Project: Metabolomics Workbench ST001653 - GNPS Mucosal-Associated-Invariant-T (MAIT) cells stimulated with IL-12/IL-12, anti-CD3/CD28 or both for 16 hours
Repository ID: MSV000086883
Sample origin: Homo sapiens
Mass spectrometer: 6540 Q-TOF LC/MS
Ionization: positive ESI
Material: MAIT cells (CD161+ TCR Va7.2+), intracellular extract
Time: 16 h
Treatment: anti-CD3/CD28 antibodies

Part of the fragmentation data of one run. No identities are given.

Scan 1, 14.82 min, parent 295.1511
265.1682 0.56
223.0922 0.79
207.0992 0.69
185.8703 0.76
173.9659 0.46
144.0626 0.56
137.0550 0.81
125.0569 0.84
123.0418 0.97
90.9768 1.00

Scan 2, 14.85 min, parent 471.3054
471.3027 0.62
435.0692 0.12
316.0785 0.12
271.0911 0.10
260.8963 0.14
215.1276 0.22
178.9567 0.11
168.1396 0.10
123.1170 0.17
102.0900 1.00

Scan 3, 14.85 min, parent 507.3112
507.3114 1.00
485.6942 0.04
408.2043 0.05
404.2082 0.05
369.7974 0.03
365.1909 0.04
361.1584 0.03
238.9216 0.04
236.1254 0.05
90.9753 0.08

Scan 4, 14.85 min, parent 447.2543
447.2544 1.00
417.2411 0.13
415.2277 0.08
389.1376 0.05
357.1848 0.14
321.1307 0.05
129.9861 0.05
114.0630 0.09
96.9223 0.07
80.9458 0.14

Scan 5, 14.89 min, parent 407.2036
407.2033 1.00
336.1329 0.02
265.1018 0.01
216.0934 0.08
215.0886 0.32
199.1293 0.01
187.1346 0.02
173.0784 0.03
168.0717 0.01
155.0681 0.01

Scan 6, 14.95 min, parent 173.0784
160.9028 0.51
160.0783 0.38
146.0813 0.30
134.0376 0.47
106.9541 0.74
102.9411 0.55
100.9308 0.63
96.9622 1.00
92.9006 0.15
80.0507 0.40

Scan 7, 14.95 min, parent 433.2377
433.2379 1.00
387.1357 0.27
361.1791 0.28
321.1656 0.35
233.1127 0.22
177.1115 0.31
145.0159 0.28
133.0843 0.36
107.0839 0.28
89.0599 0.77

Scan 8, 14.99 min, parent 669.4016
669.4017 1.00
623.9014 0.07
534.9772 0.08
513.6930 0.05
474.8579 0.05
409.0779 0.05
288.9174 0.08
231.0565 0.05
226.9484 0.10
225.0457 0.06

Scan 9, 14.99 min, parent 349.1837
349.1823 1.00
294.1284 0.15
289.1375 0.19
275.1333 0.12
236.9368 0.25
228.9234 0.13
137.0649 0.18
92.9658 0.16
86.0589 0.35
80.9463 0.14

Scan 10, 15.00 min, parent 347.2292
347.2281 1.00
299.0179 0.12
214.9173 0.23
197.0478 0.13
136.9202 0.12
136.0621 0.10
81.0295 0.24
80.9441 0.15
78.9766 0.20
62.0591 0.32

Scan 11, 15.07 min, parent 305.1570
305.1568 1.00
261.1546 0.02
250.1048 0.14
224.0910 0.06
186.1521 0.08
185.1529 0.09
142.1550 0.02
123.1166 0.19
112.0488 0.17
70.9966 0.10

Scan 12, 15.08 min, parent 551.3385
551.3385 1.00
548.3116 0.04
500.5970 0.06
479.8937 0.05
451.2284 0.04
419.8727 0.04
396.8066 0.05
396.1966 0.04
365.9527 0.04
95.0489 0.07

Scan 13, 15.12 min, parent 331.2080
331.2081 1.00
257.1077 0.02
245.1192 0.02
239.2626 0.03
132.9846 0.03
123.1139 0.12
99.0815 0.05
99.0448 0.08
79.0517 0.08
77.0189 0.05

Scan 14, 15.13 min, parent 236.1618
236.1652 0.33
162.8280 0.79
161.0968 0.30
133.0996 0.94
117.0661 0.34
116.0521 1.00
115.0352 0.67
111.0419 0.39
97.9546 0.33
89.0583 0.36

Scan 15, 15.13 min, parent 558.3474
558.3409 0.07
523.3065 0.19
435.2567 0.09
303.1808 0.15
259.1522 0.13
217.1298 0.15
216.1297 0.09
215.1273 1.00
133.0845 0.20
89.0596 0.09

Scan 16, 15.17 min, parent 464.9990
464.9966 1.00
381.2213 0.09
342.9573 0.13
341.2032 0.08
194.9347 0.10
166.0905 0.18
160.0414 0.18
133.0819 0.08
93.0295 0.08
67.0153 0.13

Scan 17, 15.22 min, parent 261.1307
261.1294 1.00
214.2136 0.12
200.1976 0.07
130.9605 0.10
124.1095 0.09
88.0758 0.37
84.9582 0.14
81.0717 0.03
71.0886 0.09
71.0481 0.09

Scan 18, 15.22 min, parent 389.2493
389.2491 1.00
371.1420 0.08
359.1818 0.08
353.1516 0.04
330.8802 0.05
275.1270 0.06
264.9569 0.04
261.1090 0.05
106.0841 0.05
98.0939 0.06

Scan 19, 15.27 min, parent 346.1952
303.1555 0.25
301.1162 0.31
293.0947 0.74
289.0789 0.25
286.9140 0.37
259.1488 0.61
233.1088 0.36
225.1286 0.33
136.0612 1.00
81.0144 0.28

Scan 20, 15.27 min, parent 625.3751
625.3729 1.00
570.9768 0.09
476.7697 0.09
450.9596 0.13
383.9485 0.11
285.1044 0.12
263.8697 0.08
203.1059 0.09
90.9736 0.17
89.0579 0.09

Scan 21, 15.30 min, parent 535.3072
535.3062 1.00
504.2801 0.04
503.2850 0.13
490.8220 0.02
460.2315 0.02
460.0584 0.02
444.8163 0.01
427.1351 0.02
321.1006 0.03
211.1294 0.02

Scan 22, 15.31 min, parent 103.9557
84.0338 0.13
84.0107 1.00
78.9225 0.70
65.0155 0.34
62.9282 0.64

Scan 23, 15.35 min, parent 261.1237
246.1233 1.00
219.8971 0.40
197.0445 0.90
185.0893 0.63
181.0609 0.29
181.0490 0.43
166.9286 0.39
140.9993 0.59
88.0734 0.50
71.0844 0.39

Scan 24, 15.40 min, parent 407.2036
407.2014 1.00
377.2322 0.12
375.2101 0.13
225.1066 0.09
194.1254 0.15
167.0690 0.11
144.0792 0.22
139.0332 0.11
138.0631 0.14
83.0097 0.19

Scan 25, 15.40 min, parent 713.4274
713.4274 1.00
680.7218 0.03
652.7240 0.03
578.7451 0.04
571.8197 0.04
474.8345 0.03
285.1696 0.03
271.1614 0.03
159.1436 0.02
133.0849 0.05

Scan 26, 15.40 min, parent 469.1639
469.1580 1.00
354.8728 0.10
283.1487 0.09
282.8568 0.12
273.1527 0.13
266.1466 0.18
227.0884 0.10
123.0799 0.13
89.0605 0.14
80.9499 0.14

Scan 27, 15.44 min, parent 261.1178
224.9249 0.20
208.0919 0.16
200.2000 1.00
181.9919 0.32
175.9969 0.22
175.1136 0.74
155.0711 0.81
149.0838 0.42
146.1014 0.66
82.0617 0.24

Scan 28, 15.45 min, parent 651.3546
651.3544 1.00
608.6248 0.02
591.3411 0.01
565.0589 0.02
558.6849 0.02
538.7313 0.02
499.3311 0.02
424.8279 0.03
422.1660 0.03
340.1204 0.02

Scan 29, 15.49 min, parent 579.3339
579.3325 1.00
547.3074 0.08
435.2296 0.02
391.2024 0.06
390.2009 0.12
316.1621 0.02
284.1809 0.02
273.1041 0.02
226.9482 0.03
155.0663 0.02

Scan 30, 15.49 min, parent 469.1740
451.2309 0.63
422.7095 1.00
345.9386 0.56
345.8368 0.71
337.1633 0.99
266.0862 0.53
265.9082 0.66
251.1204 0.92
209.0796 0.64
144.0754 0.80
